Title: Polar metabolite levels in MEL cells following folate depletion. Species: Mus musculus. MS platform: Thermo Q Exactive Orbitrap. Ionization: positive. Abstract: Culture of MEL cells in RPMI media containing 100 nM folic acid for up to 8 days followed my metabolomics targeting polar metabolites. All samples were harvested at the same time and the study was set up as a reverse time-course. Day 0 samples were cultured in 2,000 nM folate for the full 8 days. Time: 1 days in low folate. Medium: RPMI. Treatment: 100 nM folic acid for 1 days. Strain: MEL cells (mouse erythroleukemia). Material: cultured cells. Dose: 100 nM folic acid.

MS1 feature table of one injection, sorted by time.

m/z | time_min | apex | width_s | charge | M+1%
278.987 | 10.57 | 7.1e4 | 12 | - | -
246.133 | 10.57 | 6.6e4 | 35 | - | -
233.027 | 10.57 | 6.5e4 | 16 | - | -
730.237 | 10.57 | 5.4e4 | 12 | - | -
303.177 | 10.57 | 5.4e4 | 9 | - | -
371.036 | 10.58 | 1.7e5 | 12 | - | -
263.013 | 10.58 | 1.4e5 | 12 | - | -
271.027 | 10.58 | 1.4e5 | 10 | - | -
409.112 | 10.60 | 5.9e5 | 17 | 1 | 13
232.140 | 10.60 | 3.1e5 | 14 | - | -
187.071 | 10.60 | 2.0e5 | 16 | - | -
255.009 | 10.60 | 1.8e5 | 15 | - | -
235.092 | 10.60 | 1.7e5 | 28 | - | -
289.162 | 10.60 | 1.0e5 | 10 | - | -
236.998 | 10.60 | 1.0e5 | 16 | - | -
235.056 | 10.60 | 9.2e4 | 21 | - | -
217.191 | 10.60 | 6.7e4 | 41 | - | -
232.043 | 10.60 | 6.6e4 | 14 | - | -
174.998 | 10.60 | 6.4e4 | 16 | - | -
263.106 | 10.60 | 5.3e4 | 18 | - | -
208.044 | 10.64 | 2.3e5 | 12 | - | -
595.203 | 10.64 | 1.8e5 | 21 | - | -
224.018 | 10.64 | 1.2e5 | 12 | - | -
261.155 | 10.64 | 1.1e5 | 10 | - | -
142.026 | 10.64 | 9.4e4 | 14 | - | -
950.474 | 10.64 | 8.8e4 | 18 | - | -
124.041 | 10.64 | 6.3e4 | 18 | - | -
238.180 | 10.64 | 5.9e4 | 18 | - | -
83.060 | 10.64 | 5.5e4 | 48 | - | -
332.076 | 10.64 | 5.4e4 | 18 | - | -
288.119 | 10.66 | 1.2e5 | 13 | - | -
461.199 | 10.66 | 6.6e4 | 12 | - | -
276.155 | 10.66 | 5.6e4 | 9 | - | -
314.074 | 10.68 | 7.6e5 | 12 | 1 | 9
338.076 | 10.68 | 4.8e5 | 10 | 1 | 11
186.062 | 10.68 | 4.1e5 | 16 | - | -
262.103 | 10.68 | 3.8e5 | 24 | - | -
190.107 | 10.68 | 3.6e5 | 204 | - | -
617.948 | 10.68 | 1.8e5 | 21 | - | -
617.822 | 10.68 | 1.6e5 | 30 | - | -
442.086 | 10.68 | 1.5e5 | 22 | 1 | 9
141.041 | 10.68 | 1.3e5 | 16 | - | -
268.103 | 10.68 | 1.0e5 | 17 | - | -
705.939 | 10.68 | 9.6e4 | 32 | - | -
97.028 | 10.68 | 9.2e4 | 21 | - | -
248.053 | 10.68 | 8.1e4 | 18 | - | -
213.016 | 10.68 | 7.5e4 | 18 | - | -
238.092 | 10.68 | 6.6e4 | 35 | - | -
230.042 | 10.68 | 6.2e4 | 32 | - | -
319.161 | 10.68 | 5.3e4 | 12 | - | -
270.064 | 10.70 | 1.4e5 | 15 | - | -
484.096 | 10.70 | 9.0e4 | 15 | - | -
253.008 | 10.70 | 8.2e4 | 16 | - | -
471.025 | 10.70 | 5.3e4 | 15 | - | -
237.108 | 10.72 | 5.2e5 | 53 | - | -
221.077 | 10.72 | 4.4e5 | 16 | - | -
386.096 | 10.72 | 4.4e5 | 15 | - | -
618.198 | 10.72 | 1.6e5 | 21 | - | -
286.117 | 10.72 | 9.0e4 | 48 | - | -
285.200 | 10.72 | 7.7e4 | 55 | 1 | 12
255.118 | 10.72 | 6.7e4 | 18 | - | -
156.150 | 10.72 | 6.1e4 | 35 | - | -
145.050 | 10.76 | 4.8e5 | 14 | - | -
99.044 | 10.76 | 6.6e4 | 9 | - | -
237.196 | 10.76 | 6.1e4 | 44 | - | -
298.992 | 10.78 | 6.6e4 | 16 | - | -
387.099 | 10.78 | 5.7e4 | 14 | - | -
283.019 | 10.80 | 6.9e5 | 18 | 1 | 7
278.063 | 10.80 | 3.5e5 | 20 | - | -
306.095 | 10.80 | 3.3e5 | 14 | 1 | 11
248.087 | 10.80 | 1.7e5 | 16 | - | -
504.966 | 10.80 | 1.7e5 | 13 | 1 | 18
500.023 | 10.80 | 1.6e5 | 13 | 1 | 9
706.226 | 10.80 | 1.1e5 | 23 | - | -
482.996 | 10.80 | 8.8e4 | 14 | - | -
127.039 | 10.80 | 8.6e4 | 18 | - | -
305.001 | 10.80 | 5.7e4 | 15 | - | -
402.978 | 10.82 | 6.6e4 | 14 | - | -
203.007 | 10.84 | 2.4e5 | 30 | - | -
109.028 | 10.84 | 2.4e5 | 14 | - | -
142.948 | 10.84 | 2.1e5 | 18 | - | -
176.961 | 10.84 | 2.0e5 | 18 | - | -
207.005 | 10.84 | 1.6e5 | 14 | - | -
618.324 | 10.84 | 1.1e5 | 23 | - | -
155.107 | 10.84 | 6.9e4 | 236 | - | -
263.053 | 10.84 | 6.2e4 | 9 | - | -
125.000 | 10.84 | 5.5e4 | 18 | - | -
357.055 | 10.85 | 2.3e5 | 10 | 1 | 13
380.131 | 10.85 | 1.0e5 | 13 | - | -
171.005 | 10.87 | 2.1e5 | 14 | - | -
223.075 | 10.87 | 2.1e5 | 14 | - | -
854.121 | 10.87 | 1.6e5 | 12 | - | -
708.512 | 10.87 | 1.0e5 | 141 | - | -
388.030 | 10.89 | 7.4e4 | 14 | - | -
313.029 | 10.91 | 5.8e5 | 12 | 1 | 10
260.196 | 10.91 | 3.0e5 | 20 | 1 | 15
318.129 | 10.91 | 2.6e5 | 12 | 1 | 13
253.103 | 10.91 | 1.7e5 | 20 | - | -
308.074 | 10.91 | 1.5e5 | 12 | - | -
210.076 | 10.91 | 1.3e5 | 25 | - | -
746.097 | 10.91 | 9.3e4 | 16 | - | -
243.134 | 10.91 | 8.8e4 | 9 | - | -
342.103 | 10.91 | 7.6e4 | 14 | - | -
152.071 | 10.91 | 7.0e4 | 11 | - | -
103.956 | 10.91 | 6.0e4 | 41 | - | -
351.014 | 10.91 | 5.4e4 | 9 | - | -
336.105 | 10.93 | 2.0e5 | 16 | - | -
329.005 | 10.93 | 9.2e4 | 146 | - | -
290.063 | 10.95 | 2.9e5 | 13 | 1 | 10
225.016 | 10.95 | 1.5e5 | 18 | - | -
336.140 | 10.95 | 7.5e4 | 14 | - | -
706.368 | 10.95 | 7.0e4 | 28 | - | -
175.060 | 10.95 | 6.2e4 | 16 | - | -
214.002 | 10.95 | 5.8e4 | 11 | - | -
725.926 | 10.99 | 1.2e5 | 14 | - | -
663.993 | 10.99 | 1.2e5 | 9 | - | -
432.129 | 10.99 | 1.2e5 | 13 | - | -
198.097 | 10.99 | 1.0e5 | 16 | - | -
447.067 | 10.99 | 8.4e4 | 14 | - | -
389.130 | 10.99 | 6.9e4 | 13 | - | -
464.373 | 10.99 | 6.3e4 | 55 | - | -
313.175 | 11.01 | 6.7e4 | 197 | - | -
291.047 | 11.03 | 4.6e5 | 18 | 1 | 8
710.035 | 11.03 | 2.9e5 | 11 | - | -
237.015 | 11.03 | 2.4e5 | 18 | - | -
219.005 | 11.03 | 1.8e5 | 16 | - | -
618.072 | 11.03 | 1.6e5 | 32 | - | -
798.041 | 11.03 | 1.4e5 | 9 | - | -
820.012 | 11.03 | 1.2e5 | 11 | - | -
262.139 | 11.03 | 6.3e4 | 13 | - | -
262.050 | 11.07 | 7.1e5 | 24 | - | -
444.101 | 11.07 | 3.1e5 | 32 | - | -
643.926 | 11.07 | 1.7e5 | 14 | - | -
230.066 | 11.07 | 1.6e5 | 14 | - | -
218.984 | 11.07 | 1.5e5 | 30 | - | -
276.155 | 11.07 | 1.5e5 | 14 | - | -
611.977 | 11.07 | 1.2e5 | 14 | - | -
706.082 | 11.07 | 1.1e5 | 48 | - | -
164.067 | 11.07 | 1.0e5 | 18 | - | -
463.097 | 11.07 | 1.0e5 | 10 | - | -
260.044 | 11.07 | 8.7e4 | 9 | - | -
344.206 | 11.07 | 8.5e4 | 184 | - | -
136.931 | 11.07 | 8.4e4 | 25 | - | -
786.598 | 11.07 | 8.0e4 | 11 | - | -
508.310 | 11.07 | 7.7e4 | 5 | - | -
158.117 | 11.07 | 7.5e4 | 60 | - | -
491.032 | 11.07 | 6.4e4 | 14 | - | -
768.030 | 11.07 | 6.3e4 | 9 | - | -
370.098 | 11.07 | 6.0e4 | 16 | - | -
364.136 | 11.07 | 6.0e4 | 51 | - | -
245.076 | 11.07 | 5.9e4 | 11 | - | -
212.105 | 11.07 | 5.7e4 | 16 | - | -
346.124 | 11.08 | 6.7e5 | 15 | - | -
533.999 | 11.08 | 1.0e5 | 14 | - | -
301.169 | 11.08 | 5.4e4 | 16 | - | -
97.991 | 11.10 | 7.0e5 | 21 | - | -
123.040 | 11.10 | 6.6e5 | 18 | 1 | 15
239.139 | 11.10 | 5.0e5 | 227 | 1 | 16
205.082 | 11.10 | 4.3e5 | 16 | - | -
194.085 | 11.10 | 3.2e5 | 72 | - | -
553.060 | 11.10 | 3.1e5 | 14 | - | -
139.018 | 11.10 | 2.9e5 | 23 | - | -
525.030 | 11.10 | 2.4e5 | 14 | - | -
560.924 | 11.10 | 2.4e5 | 14 | - | -
172.116 | 11.10 | 2.3e5 | 257 | - | -
567.969 | 11.10 | 2.0e5 | 18 | - | -
423.117 | 11.10 | 1.9e5 | 10 | - | -
794.058 | 11.10 | 1.7e5 | 11 | - | -
82.014 | 11.10 | 1.6e5 | 18 | - | -
567.930 | 11.10 | 1.5e5 | 16 | - | -
304.161 | 11.10 | 1.4e5 | 13 | - | -
601.952 | 11.10 | 1.3e5 | 11 | - | -
575.029 | 11.10 | 1.3e5 | 11 | - | -
255.026 | 11.10 | 1.2e5 | 7 | - | -
177.958 | 11.10 | 1.2e5 | 32 | - | -
309.045 | 11.10 | 1.1e5 | 14 | - | -
649.972 | 11.10 | 1.1e5 | 9 | - | -
420.318 | 11.10 | 1.1e5 | 508 | - | -
241.059 | 11.10 | 9.9e4 | 55 | - | -
563.960 | 11.10 | 9.3e4 | 9 | - | -
590.987 | 11.10 | 8.8e4 | 9 | - | -
126.999 | 11.10 | 8.8e4 | 14 | - | -
816.026 | 11.10 | 8.3e4 | 9 | - | -
198.112 | 11.10 | 8.1e4 | 178 | - | -
166.046 | 11.10 | 7.4e4 | 9 | - | -
518.986 | 11.10 | 7.2e4 | 9 | - | -
746.603 | 11.10 | 6.9e4 | 16 | - | -
140.997 | 11.10 | 6.8e4 | 14 | - | -
649.929 | 11.10 | 6.8e4 | 18 | - | -
336.326 | 11.10 | 6.4e4 | 11 | - | -
114.055 | 11.10 | 6.4e4 | 112 | - | -
141.051 | 11.10 | 6.0e4 | 14 | - | -
450.004 | 11.10 | 5.8e4 | 14 | - | -
228.123 | 11.10 | 5.7e4 | 30 | - | -
286.002 | 11.10 | 5.3e4 | 13 | - | -
347.167 | 11.12 | 8.2e4 | 11 | - | -
228.196 | 11.14 | 7.3e5 | 321 | - | -
244.190 | 11.14 | 1.8e5 | 214 | - | -
347.127 | 11.14 | 1.1e5 | 15 | - | -
184.065 | 11.14 | 8.4e4 | 21 | - | -
761.585 | 11.14 | 8.0e4 | 23 | - | -
426.091 | 11.14 | 7.5e4 | 18 | - | -
200.128 | 11.14 | 7.1e4 | 186 | - | -
507.701 | 11.14 | 7.1e4 | 14 | - | -
212.164 | 11.14 | 7.0e4 | 218 | - | -
185.070 | 11.14 | 6.8e4 | 23 | - | -
213.094 | 11.14 | 6.5e4 | 9 | - | -
212.087 | 11.14 | 6.4e4 | 28 | - | -
349.197 | 11.14 | 5.5e4 | 11 | - | -
441.110 | 11.18 | 2.5e5 | 11 | 1 | 15
97.029 | 11.18 | 1.0e5 | 18 | - | -
912.003 | 11.18 | 8.6e4 | 9 | - | -
209.077 | 11.18 | 5.6e4 | 35 | - | -
233.076 | 11.18 | 5.4e4 | 30 | - | -
274.014 | 11.20 | 2.1e5 | 13 | - | -
460.269 | 11.20 | 6.3e4 | 107 | 1 | 21
426.991 | 11.20 | 5.9e4 | 15 | - | -
276.195 | 11.22 | 5.4e5 | 385 | - | -
195.977 | 11.22 | 3.5e5 | 14 | - | -
176.037 | 11.22 | 2.1e5 | 14 | - | -
226.180 | 11.22 | 2.1e5 | 248 | - | -
364.171 | 11.22 | 1.9e5 | 13 | 1 | 20
567.061 | 11.22 | 1.8e5 | 14 | - | -
247.093 | 11.22 | 1.8e5 | 28 | - | -
257.153 | 11.22 | 1.7e5 | 43 | - | -
737.993 | 11.22 | 1.4e5 | 14 | - | -
178.950 | 11.22 | 1.3e5 | 14 | - | -
328.019 | 11.22 | 1.1e5 | 10 | - | -
177.087 | 11.22 | 1.0e5 | 16 | - | -
90.055 | 11.22 | 6.2e4 | 119 | - | -
708.254 | 11.22 | 5.5e4 | 9 | - | -
259.238 | 11.22 | 5.5e4 | 133 | - | -
324.216 | 11.24 | 9.6e4 | 214 | 1 | 13
589.044 | 11.26 | 2.9e5 | 14 | 1 | 18
226.056 | 11.26 | 9.7e4 | 23 | - | -
450.019 | 11.26 | 9.3e4 | 24 | - | -
246.133 | 11.26 | 6.7e4 | 132 | - | -
269.211 | 11.26 | 6.2e4 | 145 | - | -
254.087 | 11.26 | 5.5e4 | 10 | - | -
344.108 | 11.28 | 3.7e5 | 16 | 1 | 13
319.113 | 11.28 | 2.4e5 | 17 | 1 | 11
428.106 | 11.28 | 8.4e4 | 7 | - | -
372.544 | 11.30 | 2.6e5 | 12 | 2 | 32
308.065 | 11.30 | 1.3e5 | 15 | - | -
134.045 | 11.30 | 6.0e4 | 19 | - | -
173.056 | 11.30 | 5.5e4 | 12 | - | -
303.047 | 11.31 | 5.6e5 | 18 | 1 | 9
321.058 | 11.31 | 1.4e5 | 13 | - | -
305.098 | 11.33 | 2.2e5 | 12 | - | -
252.993 | 11.33 | 7.1e4 | 32 | - | -
230.139 | 11.33 | 6.2e4 | 230 | - | -
350.155 | 11.35 | 2.4e5 | 13 | - | -
364.065 | 11.35 | 1.1e5 | 14 | - | -
343.040 | 11.35 | 6.1e4 | 12 | - | -
289.114 | 11.37 | 9.8e4 | 16 | - | -
172.060 | 11.37 | 5.7e4 | 9 | - | -
366.069 | 11.39 | 1.7e5 | 12 | 1 | 19
333.058 | 11.41 | 3.0e5 | 19 | 1 | 10
559.199 | 11.41 | 2.2e5 | 14 | 1 | 23
306.094 | 11.41 | 1.5e5 | 12 | - | -
521.067 | 11.41 | 1.2e5 | 7 | - | -
228.232 | 11.41 | 7.2e4 | 409 | - | -
304.025 | 11.41 | 6.4e4 | 9 | - | -
369.080 | 11.41 | 5.9e4 | 14 | - | -
340.010 | 11.41 | 5.7e4 | 12 | - | -
238.180 | 11.41 | 5.6e4 | 143 | - | -
254.175 | 11.41 | 5.3e4 | 176 | - | -
449.077 | 11.43 | 3.3e5 | 12 | 1 | 16
430.098 | 11.43 | 1.8e5 | 12 | - | -
298.992 | 11.43 | 8.7e4 | 11 | - | -
207.005 | 11.45 | 5.6e5 | 12 | - | -
194.118 | 11.45 | 2.7e5 | 530 | - | -
351.068 | 11.45 | 1.9e5 | 20 | - | -
140.995 | 11.45 | 1.7e5 | 16 | - | -
98.984 | 11.45 | 1.7e5 | 16 | - | -
177.051 | 11.45 | 1.5e5 | 12 | - | -
175.144 | 11.45 | 1.2e5 | 16 | - | -
453.084 | 11.45 | 1.2e5 | 10 | - | -
204.027 | 11.45 | 1.1e5 | 16 | - | -
156.990 | 11.45 | 7.7e4 | 12 | - | -
260.053 | 11.45 | 7.1e4 | 13 | - | -
199.032 | 11.45 | 6.7e4 | 9 | - | -
290.269 | 11.45 | 6.1e4 | 139 | - | -
298.052 | 11.45 | 5.7e4 | 9 | - | -
305.001 | 11.47 | 6.9e4 | 15 | - | -
187.000 | 11.49 | 7.6e5 | 16 | - | -
277.103 | 11.49 | 2.6e5 | 11 | 1 | 11
164.128 | 11.49 | 9.8e4 | 46 | - | -
208.982 | 11.49 | 9.4e4 | 14 | - | -
397.096 | 11.49 | 6.5e4 | 13 | - | -
184.133 | 11.49 | 5.3e4 | 220 | - | -
404.025 | 11.55 | 3.0e5 | 14 | - | -
243.143 | 11.57 | 4.8e5 | 19 | 2 | 16
484.276 | 11.57 | 3.3e5 | 16 | 1 | 22
90.091 | 11.57 | 9.7e4 | 191 | - | -
150.112 | 11.57 | 8.6e4 | 516 | - | -
262.139 | 11.57 | 5.9e4 | 12 | - | -
492.063 | 11.59 | 1.5e5 | 13 | 1 | 19
336.140 | 11.59 | 1.1e5 | 13 | - | -
290.146 | 11.61 | 4.2e5 | 14 | 1 | 8
263.087 | 11.61 | 1.7e5 | 12 | - | -
291.082 | 11.61 | 1.3e5 | 12 | - | -
158.118 | 11.61 | 6.4e4 | 181 | - | -
204.147 | 11.61 | 5.5e4 | 19 | - | -
188.176 | 11.65 | 1.1e5 | 65 | - | -
142.948 | 11.65 | 9.1e4 | 35 | - | -
128.953 | 11.65 | 6.6e4 | 33 | - | -
329.145 | 11.68 | 1.1e5 | 19 | - | -
330.073 | 11.68 | 1.1e5 | 36 | - | -
433.113 | 11.68 | 9.7e4 | 13 | 1 | 10
112.050 | 11.72 | 6.0e4 | 12 | - | -
290.098 | 11.76 | 1.1e5 | 16 | - | -
511.947 | 11.76 | 8.7e4 | 13 | - | -
340.080 | 11.76 | 6.1e4 | 22 | - | -
162.076 | 11.80 | 2.9e5 | 110 | - | -
505.943 | 11.80 | 5.7e4 | 10 | - | -
388.030 | 11.84 | 1.6e5 | 14 | 1 | 15
139.050 | 11.84 | 1.2e5 | 526 | - | -
112.051 | 11.84 | 1.1e5 | 12 | - | -
371.265 | 11.84 | 1.1e5 | 23 | - | -
506.993 | 11.84 | 1.0e5 | 14 | - | -
746.098 | 11.84 | 9.0e4 | 19 | - | -
530.993 | 11.84 | 6.1e4 | 12 | 1 | 18
399.144 | 11.86 | 1.2e5 | 43 | - | -
180.087 | 11.88 | 4.9e5 | 97 | - | -
407.086 | 11.88 | 2.6e5 | 10 | 1 | 14
238.038 | 11.88 | 1.9e5 | 14 | - | -
234.077 | 11.88 | 1.4e5 | 26 | - | -
150.979 | 11.88 | 6.1e4 | 12 | - | -
476.079 | 11.88 | 5.8e4 | 12 | - | -
308.082 | 11.90 | 1.7e5 | 9 | - | -
310.588 | 11.90 | 6.6e4 | 12 | - | -
454.097 | 11.92 | 6.0e5 | 13 | 1 | 15
310.087 | 11.92 | 4.2e5 | 14 | - | -
262.050 | 11.92 | 2.1e5 | 26 | - | -
168.990 | 11.92 | 1.8e5 | 14 | - | -
641.149 | 11.92 | 1.6e5 | 14 | - | -
657.123 | 11.92 | 1.3e5 | 14 | - | -
651.111 | 11.92 | 1.3e5 | 14 | - | -
638.144 | 11.92 | 1.1e5 | 12 | - | -
250.051 | 11.92 | 9.2e4 | 11 | - | -
484.116 | 11.92 | 8.4e4 | 13 | 1 | 14
212.091 | 11.92 | 6.8e4 | 9 | - | -
129.139 | 11.92 | 6.6e4 | 28 | - | -
277.103 | 11.94 | 7.0e5 | 12 | - | -
259.092 | 11.94 | 1.0e5 | 9 | - | -
308.584 | 11.96 | 1.8e5 | 12 | 2 | 21
157.170 | 11.96 | 1.0e5 | 91 | - | -
590.089 | 12.00 | 5.2e5 | 14 | 1 | 18
675.168 | 12.00 | 7.6e4 | 16 | - | -
278.106 | 12.00 | 7.5e4 | 10 | - | -
126.055 | 12.00 | 7.0e4 | 193 | - | -
316.284 | 12.00 | 6.2e4 | 157 | - | -
612.071 | 12.00 | 6.1e4 | 12 | - | -
116.053 | 12.00 | 5.9e4 | 98 | - | -
83.060 | 12.00 | 5.5e4 | 135 | - | -
339.264 | 12.03 | 3.0e5 | 509 | - | -
277.031 | 12.03 | 1.5e5 | 14 | - | -
271.053 | 12.03 | 8.1e4 | 8 | - | -
263.087 | 12.05 | 7.5e5 | 14 | 1 | 10
259.021 | 12.05 | 2.7e5 | 14 | - | -
245.076 | 12.07 | 1.6e5 | 14 | - | -
294.058 | 12.07 | 5.5e4 | 14 | - | -
284.196 | 12.11 | 5.9e5 | 164 | - | -
520.971 | 12.11 | 3.5e5 | 13 | 1 | 17
253.103 | 12.11 | 1.0e5 | 13 | - | -
325.042 | 12.11 | 5.6e4 | 15 | - | -
383.399 | 12.13 | 7.3e5 | 157 | 1 | 30
499.003 | 12.13 | 5.9e5 | 14 | 1 | 11
422.036 | 12.13 | 2.9e5 | 13 | 1 | 11
528.925 | 12.13 | 2.3e5 | 13 | 1 | 22
524.955 | 12.15 | 4.2e5 | 14 | 1 | 14
563.949 | 12.15 | 2.7e5 | 16 | - | -
243.026 | 12.15 | 2.2e5 | 16 | - | -
416.986 | 12.15 | 1.7e5 | 17 | - | -
200.164 | 12.15 | 1.6e5 | 380 | - | -
225.016 | 12.15 | 1.0e5 | 19 | - | -
530.034 | 12.15 | 7.3e4 | 12 | - | -
241.059 | 12.15 | 5.7e4 | 80 | - | -
212.087 | 12.15 | 5.3e4 | 30 | - | -
405.009 | 12.17 | 1.2e5 | 15 | - | -
522.922 | 12.17 | 9.5e4 | 16 | - | -
824.970 | 12.19 | 2.2e5 | 14 | - | -
846.941 | 12.19 | 1.8e5 | 14 | 1 | 28
97.029 | 12.19 | 1.1e5 | 14 | - | -
680.998 | 12.19 | 1.1e5 | 14 | - | -
97.027 | 12.19 | 9.6e4 | 14 | - | -
127.039 | 12.19 | 8.8e4 | 19 | - | -
98.984 | 12.19 | 6.7e4 | 19 | - | -
125.038 | 12.19 | 5.7e4 | 75 | - | -
340.019 | 12.21 | 1.1e5 | 35 | - | -
419.976 | 12.21 | 1.0e5 | 12 | - | -
403.998 | 12.21 | 7.5e4 | 13 | - | -
362.985 | 12.23 | 4.8e5 | 17 | 1 | 8
439.939 | 12.23 | 8.6e4 | 16 | 1 | 27
621.938 | 12.23 | 7.8e4 | 14 | - | -
702.981 | 12.23 | 6.6e4 | 12 | - | -
417.970 | 12.25 | 2.7e5 | 15 | 1 | 5
400.970 | 12.25 | 8.8e4 | 19 | - | -
386.061 | 12.25 | 7.0e4 | 12 | - | -
